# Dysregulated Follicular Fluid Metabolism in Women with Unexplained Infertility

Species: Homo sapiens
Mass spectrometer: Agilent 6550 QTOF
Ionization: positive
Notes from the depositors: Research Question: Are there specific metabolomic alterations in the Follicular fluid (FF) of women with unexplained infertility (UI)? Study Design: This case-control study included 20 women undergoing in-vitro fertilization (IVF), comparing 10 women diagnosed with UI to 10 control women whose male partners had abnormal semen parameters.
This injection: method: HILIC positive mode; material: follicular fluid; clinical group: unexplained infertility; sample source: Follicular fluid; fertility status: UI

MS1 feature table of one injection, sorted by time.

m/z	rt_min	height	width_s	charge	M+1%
109.0998	9.75	2.5e3	28	-	-
170.9758	9.75	2.5e3	35	-	-
143.0503	9.75	2.0e3	25	-	-
156.0463	9.75	1.9e3	24	-	-
153.0195	9.75	1.9e3	21	-	-
175.0415	9.75	1.8e3	25	-	-
113.0040	9.81	9.3e3	49	-	-
173.0611	9.81	9.3e3	57	-	-
402.2091	9.81	6.8e3	17	-	-
150.0265	9.81	6.7e3	61	-	-
111.0097	9.81	6.6e3	49	-	-
296.1296	9.81	5.3e3	77	-	-
255.0330	9.81	3.3e3	36	-	-
132.9938	9.81	3.0e3	28	-	-
107.0145	9.81	3.0e3	39	-	-
118.0306	9.81	3.0e3	53	-	-
397.2674	9.81	2.7e3	32	-	-
419.0834	9.81	2.4e3	65	-	-
111.0234	9.81	2.3e3	25	-	-
103.0199	9.87	8.1e3	57	-	-
270.0987	9.87	5.8e3	451	-	-
200.0722	9.87	5.4e3	49	-	-
171.0458	9.87	3.2e3	49	-	-
146.0267	9.92	3.1e3	36	-	-
101.0044	9.92	2.7e3	39	-	-
417.0086	9.92	2.5e3	39	-	-
184.0628	9.92	1.5e3	17	-	-
152.0554	10.05	5.7e3	206	-	-
622.3141	10.05	3.7e3	22	-	-
379.1019	10.10	6.6e3	69	-	-
319.0445	10.10	5.9e3	69	-	-
264.1042	10.10	2.9e3	160	-	-
465.1912	10.10	2.1e3	114	-	-
393.1175	10.16	5.7e3	45	-	-
431.1528	10.16	4.4e3	78	-	-
305.0664	10.16	4.4e3	39	-	-
238.9825	10.16	4.2e3	107	-	-
337.0552	10.16	3.8e3	72	-	-
405.0995	10.16	3.6e3	57	-	-
563.1368	10.16	3.6e3	22	-	-
